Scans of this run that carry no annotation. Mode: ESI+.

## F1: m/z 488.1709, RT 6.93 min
131.0504 5
159.0427 6
163.0399 4
175.0354 11
189.0535 39
190.0540 7
201.0458 9
203.0700 20
229.0856 7
243.1022 4
244.0597 46
251.0679 7
255.1007 5
272.0535 75
273.0559 8
295.1327 5
297.1474 5
346.0459 4
470.1675 7
471.1758 39
472.1861 15
488.1699 100

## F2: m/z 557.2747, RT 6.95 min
161.0578 14
173.0948 15
175.0745 16
179.1038 15
243.1009 14
245.0679 11
272.0554 39
305.1544 11
321.1894 12
324.1313 16
331.1303 13
333.1435 14
336.1655 11
353.1752 33
379.1545 13
393.2094 15
395.1852 14
419.1949 11
437.2006 15
455.2109 34
555.2162 12
557.2733 100

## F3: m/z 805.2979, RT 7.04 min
251.0672 4
265.0841 12
266.0909 3
493.1629 100
494.1646 25
495.1646 5

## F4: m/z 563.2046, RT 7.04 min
220.2551 3
229.0628 3
250.1733 3
251.0693 26
251.1895 3
269.0818 9
270.0804 15
290.2818 3
331.0056 3
335.1256 100
336.1258 18
337.1294 5
353.1346 25
354.1339 13
421.1293 4
443.8987 3
450.1088 3
455.1659 9
464.1677 3
498.7028 3
538.1529 3
560.1964 4

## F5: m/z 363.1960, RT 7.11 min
81.0304 7
119.0834 7
142.9877 13
143.0143 100
145.0096 19
159.1143 8
161.1294 10
174.9071 13
203.1762 16
241.0850 7
243.1692 53
244.1700 7
256.9992 7
259.1740 9
260.8900 10
261.1448 10
261.1878 20
287.1986 8
313.8953 7
333.8677 10
336.3567 7
363.1921 66

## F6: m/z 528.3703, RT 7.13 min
119.0869 4
151.0758 5
158.1026 3
173.1301 4
179.1547 3
215.1380 4
247.1760 3
269.0857 3
283.1717 3
285.1205 3
311.2068 4
332.2752 3
353.2468 4
369.6822 3
451.3154 10
469.3323 4
487.1031 4
496.1318 4
497.1322 6
499.1639 3
519.5227 3
528.3676 100

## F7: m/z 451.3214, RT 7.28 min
95.0835 7
111.1172 6
119.0848 6
121.1032 7
135.1178 8
145.1019 7
147.1163 16
157.0997 8
159.1182 6
171.1156 7
173.1290 6
183.1155 7
185.1348 11
187.1107 8
187.1515 10
189.1261 9
189.1681 7
201.1651 9
263.1651 7
433.3042 15
434.3084 14
451.3234 100

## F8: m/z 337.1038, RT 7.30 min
98.9752 10
145.1015 12
147.1156 22
148.1212 9
159.0317 18
171.1195 12
177.0429 30
181.0388 9
195.0537 29
199.1510 10
219.0598 17
249.0634 13
294.1636 9
294.6761 11
295.6806 12
308.6926 8
314.1806 16
314.6812 22
323.6911 11
326.1865 13
335.2808 9
337.1025 100

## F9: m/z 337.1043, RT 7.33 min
92.8943 12
109.1000 31
147.1166 15
154.0816 11
159.0321 20
160.0372 12
160.1204 15
166.0832 11
177.0455 14
185.1080 12
195.0527 30
197.1347 16
239.1892 12
250.7829 13
255.1470 13
275.1351 12
314.1903 11
314.6876 20
316.1109 12
323.6935 26
332.7133 15
337.1039 100

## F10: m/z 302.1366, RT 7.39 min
105.0247 8
147.1189 5
151.0439 5
175.0260 6
177.0239 4
202.8516 4
210.9699 5
213.0522 3
226.0571 5
243.0959 6
252.1312 8
260.2381 6
271.1251 16
280.3325 8
282.2776 7
283.1716 7
289.0759 4
302.1349 100

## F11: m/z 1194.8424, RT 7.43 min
199.1521 7
201.1641 6
211.1512 6
227.1519 5
227.1728 6
295.2395 7
363.2704 27
381.2843 18
451.3237 20
452.3185 7
483.3534 17
509.3184 12
553.3879 7
571.3951 10
588.4178 6
589.4161 5
606.4385 18
611.3242 6
611.3930 100
612.3964 23
636.9490 6
903.0864 6

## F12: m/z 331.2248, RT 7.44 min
81.0306 72
81.0691 26
82.0364 11
107.0866 15
111.0404 60
133.1016 16
134.1096 11
135.1164 13
147.1154 14
149.0608 83
163.1337 8
169.0828 18
188.0835 8
203.1804 15
225.0794 10
243.1707 100
261.1835 22
266.9438 9
298.1731 11
303.0532 11
312.2470 9
331.2267 82

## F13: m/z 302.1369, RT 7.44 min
103.0507 11
152.0583 11
201.8641 7
229.0800 12
260.9495 6
264.9770 7
265.2194 9
266.0428 9
269.0657 9
271.0837 12
272.2790 7
280.0928 29
302.1355 100

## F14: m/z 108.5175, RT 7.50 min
81.0933 23
87.0037 45
96.0089 100

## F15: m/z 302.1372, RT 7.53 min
84.9592 5
85.0508 5
131.0843 6
135.1182 4
135.9662 5
141.0671 4
148.8963 5
159.1183 10
160.1212 6
163.0346 6
201.1615 10
223.0085 4
228.0260 5
255.0596 6
255.0944 4
276.9313 4
285.2027 4
286.1111 4
287.0688 4
299.1694 8
300.1690 6
302.1361 100

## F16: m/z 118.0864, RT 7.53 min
96.8099 11
118.0863 100

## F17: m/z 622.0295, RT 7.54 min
134.0572 4
237.0012 4
245.9361 5
246.8387 4
267.1696 4
324.1143 4
329.9615 4
349.9553 6
360.9959 6
363.2673 4
393.2049 6
397.2565 4
413.9686 9
449.1705 4
477.9633 4
495.3551 4
537.1417 5
539.9973 13
548.2490 4
548.3580 4
575.2795 5
622.0323 100

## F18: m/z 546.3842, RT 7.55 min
109.0657 6
135.0003 6
135.1151 6
159.1189 10
161.1322 7
181.0889 7
185.1264 7
266.1611 8
287.1982 7
289.2147 12
311.2378 10
329.2263 6
351.2711 14
370.2806 6
379.2641 29
397.2294 15
397.2713 100
398.2783 46
451.3071 13
469.3284 57
470.3376 15
491.3069 8

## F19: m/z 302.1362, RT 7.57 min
75.1013 11
162.0953 6
176.0464 4
227.1482 9
235.1018 5
244.0551 5
248.0901 4
248.9410 4
272.0964 16
276.7967 6
288.8706 3
302.1325 100

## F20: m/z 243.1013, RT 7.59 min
99.0838 12
131.0506 23
143.0349 13
147.0404 12
155.0865 16
161.0578 11
172.0911 9
173.0543 16
175.0380 11
184.0962 12
187.0404 17
188.0733 10
189.0522 23
197.0544 9
199.0379 11
205.1981 15
212.0705 8
213.0461 8
215.0720 13
226.0626 10
228.0037 11
243.0989 100

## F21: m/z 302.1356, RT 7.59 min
118.0714 6
179.1801 10
185.1557 8
186.0931 8
194.0607 10
202.1003 10
206.1321 12
210.0611 5
213.0522 8
215.0726 11
218.8947 5
228.0654 11
242.9440 8
243.0938 5
244.1173 7
256.9713 7
257.2157 9
282.1093 6
285.1506 8
302.1353 100

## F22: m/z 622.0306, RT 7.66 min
171.0529 5
226.9686 4
240.9699 4
248.8994 5
267.1548 5
310.0718 5
310.1030 8
312.1108 4
322.1065 4
331.9547 9
338.1014 20
349.9770 4
369.3790 4
394.9651 6
455.9831 4
503.0611 4
558.0126 5
561.0666 5
562.6191 4
603.2576 5
619.5983 5
622.0293 100

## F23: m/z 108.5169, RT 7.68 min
86.0064 41
87.0029 100
96.0111 85

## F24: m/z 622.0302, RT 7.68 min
183.1000 4
241.9495 5
252.0755 4
252.1391 7
266.1576 8
267.9484 6
269.9347 4
292.1066 4
310.0919 15
310.1105 16
311.0846 5
311.1093 8
338.1023 71
339.1093 19
340.1212 17
372.9542 4
393.9680 5
402.9336 6
512.2789 5
540.0045 9
603.2501 5
622.0281 100

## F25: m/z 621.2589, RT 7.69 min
128.0483 7
140.0717 8
243.9532 7
252.1328 13
266.1583 9
269.9379 8
296.0963 14
310.0708 10
310.1083 33
311.1104 7
322.1169 7
325.0887 8
331.9550 8
338.1035 90
339.1074 14
340.1245 38
351.2078 8
390.0982 7
558.0190 10
603.2615 8
604.2384 12
621.2617 100

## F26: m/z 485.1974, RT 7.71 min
109.1000 9
131.0493 32
159.0424 9
175.0384 12
189.0558 100
190.0584 23
199.0369 6
200.1071 12
201.0531 6
203.0751 9
229.0901 11
242.1177 23
270.1237 7
283.1311 21
309.1491 14
363.0877 7
377.1020 76
378.1054 20
379.1125 6
389.1011 6
391.1189 5
485.1953 96

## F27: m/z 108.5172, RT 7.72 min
77.9554 25
77.9976 49
78.0377 31
78.0547 31
81.9983 48
87.0038 49
98.0114 100
104.0147 46
105.0164 41

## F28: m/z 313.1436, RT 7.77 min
105.0302 5
142.0741 4
149.0549 4
179.0334 4
182.0773 4
183.0834 6
189.0553 4
203.0348 7
215.0335 9
216.0751 4
227.0708 4
229.0843 5
243.1018 7
245.0816 4
256.0718 4
257.0826 15
270.1315 4
271.0941 10
278.9871 4
279.0680 22
291.0772 4
313.1453 100

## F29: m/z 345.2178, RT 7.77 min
81.0660 3
117.0003 4
120.9657 22
138.9786 4
163.1527 3
172.9491 3
185.0531 4
188.9233 5
204.1813 3
228.9614 3
233.0915 24
234.0946 4
243.1741 18
245.1343 5
251.0725 3
251.0983 7
271.0794 4
273.0508 3
278.8947 4
285.0519 4
298.0852 6
345.2182 100

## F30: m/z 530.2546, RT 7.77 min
131.0493 7
159.0440 7
189.0547 100
190.0555 6
191.0626 5
199.0439 4
203.0706 13
204.0752 5
215.0636 4
229.0875 4
255.1015 18
269.1128 4
283.1320 14
284.1348 8
295.1335 5
309.1548 5
363.0857 4
377.0999 13
485.1953 76
486.1985 23
487.1967 7
530.2504 7

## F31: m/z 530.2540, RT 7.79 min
131.0474 8
159.0392 5
188.0425 4
189.0551 100
190.0559 26
203.0696 24
229.0845 13
231.0984 4
239.0712 5
255.0983 8
269.1154 9
283.1327 25
284.1403 7
295.1335 6
309.1432 7
310.1602 4
363.0891 5
443.1355 4
485.1972 86
486.2055 16
528.2103 7
530.2477 8

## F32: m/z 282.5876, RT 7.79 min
166.0757 9
168.0388 9
183.0775 9
185.0514 8
189.0546 16
209.0570 14
210.0678 11
213.0632 14
221.1405 14
231.1385 9
235.1100 8
251.0251 11
253.7565 14
256.0541 8
257.0645 8
262.0743 40
265.0796 9
271.0837 100
272.0771 26
275.0592 10
280.0832 89
281.0774 13

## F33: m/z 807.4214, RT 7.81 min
161.1338 2
189.0552 50
190.0556 6
203.0710 19
204.0738 2
215.0728 3
217.0862 5
229.0763 3
255.0986 5
256.1042 3
269.1193 5
283.1297 20
296.1285 3
309.1567 5
363.0997 3
377.1009 4
429.1320 3
485.1942 100
486.1953 21
487.1952 3
507.1757 16
508.1793 3

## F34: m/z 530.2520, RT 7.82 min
131.0492 7
173.0624 5
187.1511 4
189.0551 51
203.0707 29
204.0775 7
215.0699 7
229.0854 4
255.0992 11
269.1140 13
283.1368 17
287.0814 7
295.1347 6
309.1450 5
363.0786 5
377.0994 10
485.1935 100
486.1987 30
487.2055 7
513.1871 4
528.1588 8
528.2119 11

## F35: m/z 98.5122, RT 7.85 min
87.0026 89
96.0089 100

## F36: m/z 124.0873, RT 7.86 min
102.0275 6
124.0870 100

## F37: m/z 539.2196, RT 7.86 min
184.0734 100
185.0774 8
218.0885 4
232.1121 5
233.1222 5
234.1249 7
244.0595 47
245.0634 7
250.1582 17
272.0049 7
272.0550 93
273.0591 7
274.0688 15
481.1791 8
498.4800 5
507.5049 4
519.0156 4
521.2034 15
522.2162 6
536.3727 36
537.3752 8
539.2173 46

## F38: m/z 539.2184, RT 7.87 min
124.9979 11
184.0739 79
185.0735 4
201.0441 4
229.0326 3
233.1218 3
234.1283 4
244.0238 3
244.0596 41
250.1606 21
251.1641 3
272.0542 100
273.0630 10
274.0707 15
338.0962 4
521.2043 13
522.2183 4
523.2146 3
536.3190 3
536.3701 22
537.3695 13
539.2195 68

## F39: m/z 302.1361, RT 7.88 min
79.0556 6
85.0632 5
107.0837 13
121.1038 10
131.0443 6
131.0860 15
142.0809 6
145.1026 20
147.1113 6
154.0619 7
157.1038 6
159.1151 12
160.1292 6
163.9912 6
173.0920 7
173.1314 13
177.0408 8
201.1649 100
202.1695 14
233.0560 8
257.1529 6
302.1344 60

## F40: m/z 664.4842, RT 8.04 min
81.0310 7
81.0692 3
95.0865 4
107.0850 4
125.0575 11
133.1021 4
147.1172 5
163.1486 23
164.1511 4
177.0442 4
195.0541 4
203.1796 21
217.0746 4
221.1901 12
235.0848 4
243.1721 22
244.1746 4
345.2400 100
346.2422 16
361.2027 4
379.2151 17
380.2189 5

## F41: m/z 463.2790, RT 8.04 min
83.0852 3
95.0860 6
121.1012 4
127.0161 3
141.0212 2
147.1144 2
159.0308 3
163.1466 3
177.0430 10
183.0426 11
195.0537 9
201.0509 3
215.0445 3
217.0756 3
233.0447 4
279.1109 3
337.2731 100
338.2805 20
339.2761 3
361.2044 3
379.2154 16
445.2769 3

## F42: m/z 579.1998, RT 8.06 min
89.0588 7
187.0796 9
195.0532 9
204.9818 9
245.0802 9
251.0658 17
265.0820 8
267.0597 25
268.0623 15
274.0746 14
292.0495 11
306.9986 8
313.1467 8
314.1561 11
334.1147 27
335.1253 51
349.1349 13
353.1285 16
405.1494 8
495.1151 18
510.1129 8
579.2062 100

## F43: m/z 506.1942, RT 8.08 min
158.1005 4
173.0591 5
203.0786 5
218.0981 5
219.0871 4
236.1063 4
238.1601 8
255.1012 14
256.0927 5
264.0955 12
265.0879 43
266.0966 8
266.1554 25
299.1225 5
306.1797 5
347.1106 5
373.1695 5
389.1162 5
468.1314 7
485.1473 5
490.2405 6
506.1931 100

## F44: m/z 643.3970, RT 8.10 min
81.0313 14
118.0011 2
125.0589 21
147.1163 4
175.0401 8
203.1801 3
221.1924 3
231.1033 5
243.1732 41
244.1723 5
253.0815 9
274.1277 2
299.1622 4
321.1469 75
322.1467 14
327.1627 3
344.2154 2
345.1790 3
345.2392 100
346.2449 13
349.1387 19
640.3208 3

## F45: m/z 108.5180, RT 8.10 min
86.5070 5
87.0039 33
96.0093 22
98.5118 100

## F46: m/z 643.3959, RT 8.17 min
81.0310 16
125.0578 9
175.0400 9
201.1756 8
243.1735 27
253.0805 11
261.1807 15
275.1039 13
300.9721 8
319.8862 11
321.1424 76
321.2356 8
339.1673 10
345.2419 100
346.2438 45
349.1352 9
358.9125 9
411.1289 9
582.1713 9
610.5316 9
620.5167 9
630.5278 10

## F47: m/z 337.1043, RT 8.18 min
95.0837 6
97.0965 6
131.0841 7
133.0645 4
135.0061 6
139.0178 4
161.1342 4
163.1490 7
177.0445 6
213.1617 3
229.0844 6
235.0704 6
297.2553 4
306.0988 4
308.0892 7
309.0947 4
335.0412 5
335.1257 5
337.1062 100

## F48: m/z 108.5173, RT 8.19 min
86.9773 19
87.0041 28
90.9513 16
96.0105 100
98.0140 46
105.0126 59

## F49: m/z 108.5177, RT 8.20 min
87.0031 100
96.0069 40
98.0164 67
104.9990 53

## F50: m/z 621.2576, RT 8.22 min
208.1100 5
252.1443 8
264.1381 7
266.1555 4
282.1482 6
283.0460 4
284.0567 6
298.0656 4
310.0675 9
310.1057 23
311.1102 5
323.0761 6
324.0869 8
338.1030 27
339.1042 6
340.1207 30
341.1254 6
390.0972 5
420.1429 19
540.0106 6
603.2600 6
621.2596 100

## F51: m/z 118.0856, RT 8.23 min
76.9330 5
91.0538 6
115.9650 6
118.0870 100

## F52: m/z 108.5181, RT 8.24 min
86.0016 28
87.0048 100
96.0098 88
106.0388 16

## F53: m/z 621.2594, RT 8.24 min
81.0684 7
163.0403 6
242.0461 5
270.9246 6
282.1479 10
284.0574 7
308.0552 7
310.0728 13
310.1057 13
321.1453 100
322.1497 26
324.0880 14
325.0994 6
329.9604 6
338.1026 37
339.1015 6
340.1165 41
393.9639 7
420.1457 19
421.1429 6
539.9952 7
621.2567 92

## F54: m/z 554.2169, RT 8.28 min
163.0388 9
270.0432 2
280.0569 4
295.0506 2
296.0965 2
302.1429 2
309.0990 2
310.1051 17
311.1093 3
322.1210 2
324.0911 2
338.1021 21
339.1150 3
468.1466 3
486.1572 2
495.3629 2
506.1621 2
518.2032 2
521.1847 2
536.2040 8
537.2111 3
554.2148 100

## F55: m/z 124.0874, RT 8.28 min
84.9579 8
102.9683 10
115.9600 8
124.0848 100

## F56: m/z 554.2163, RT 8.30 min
103.0738 4
201.0514 4
238.0827 4
242.0439 7
245.0840 4
251.0610 4
258.0785 4
267.0537 5
271.0963 6
281.0648 4
284.0544 4
293.0626 5
310.0703 4
310.1081 21
322.1057 3
327.1554 8
338.1039 16
506.1663 5
536.2105 10
537.2092 4
552.2043 7
554.2183 100

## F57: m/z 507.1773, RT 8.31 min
107.0763 5
190.0622 5
196.1099 10
205.0433 6
213.1360 6
241.0462 5
244.0731 5
248.1429 5
251.0735 6
257.1186 7
265.0821 100
266.0827 10
266.1541 17
269.1255 5
281.2076 10
300.0299 6
307.1424 5
344.8669 6
375.2571 6
378.7755 6
465.7228 6
507.1740 63

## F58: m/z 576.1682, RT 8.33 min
205.0428 5
347.2517 8
349.1354 21
363.2577 5
367.1480 8
403.0823 5
408.0881 5
449.1263 5
450.0558 5
472.1145 5
477.0660 7
489.1027 5
502.1646 5
509.1125 10
520.0979 6
520.1614 8
530.1210 10
546.1238 14
548.1340 7
548.1699 16
549.1840 14
576.1654 100

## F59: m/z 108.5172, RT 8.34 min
85.0101 33
87.0033 71
96.0107 100
97.9922 44
98.0115 22
105.0077 41
105.0668 16

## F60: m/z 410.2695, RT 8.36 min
86.0239 4
107.0502 1
121.0284 15
122.0321 2
133.0994 1
136.0797 1
158.1093 1
162.0546 2
164.0722 9
180.0671 42
181.0672 2
217.0874 1
220.1741 3
229.0937 1
232.1314 2
248.1291 2
306.8050 1
342.2020 5
343.2126 1
349.1331 1
380.8797 1
410.2697 100

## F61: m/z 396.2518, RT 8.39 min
107.0860 14
111.0444 6
121.0282 31
121.0979 8
135.1174 9
150.0548 5
151.0623 7
161.1319 8
163.1424 7
164.1496 5
166.0497 100
167.0532 12
173.0975 5
174.0287 5
177.7935 5
179.0480 6
234.1136 15
285.7941 5
328.1873 11
349.1891 5
394.1656 5
396.2500 97

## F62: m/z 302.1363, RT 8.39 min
95.0845 7
135.0969 8
146.0079 9
160.1235 8
164.0491 6
164.9275 6
176.0410 7
199.0597 5
201.1624 5
203.1817 6
214.1075 5
231.1044 7
232.0990 6
254.1368 8
266.8149 6
267.2618 6
271.1740 10
280.0237 6
287.2341 9
300.3245 5
302.1347 100

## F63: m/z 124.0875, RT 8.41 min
84.9632 8
113.9622 6
124.0871 100

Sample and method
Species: Citrus sinensis
MS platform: maXis 4G
Preparation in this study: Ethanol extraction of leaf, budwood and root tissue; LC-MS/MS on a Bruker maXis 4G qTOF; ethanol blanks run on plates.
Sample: material: Roots; setting: orchard grove; strain: Ruby Red scion; disease rating: 1; genotype: rootstock 897 (Cleo x Flying Dragon Trifoliate); extract: ethanol
Dataset: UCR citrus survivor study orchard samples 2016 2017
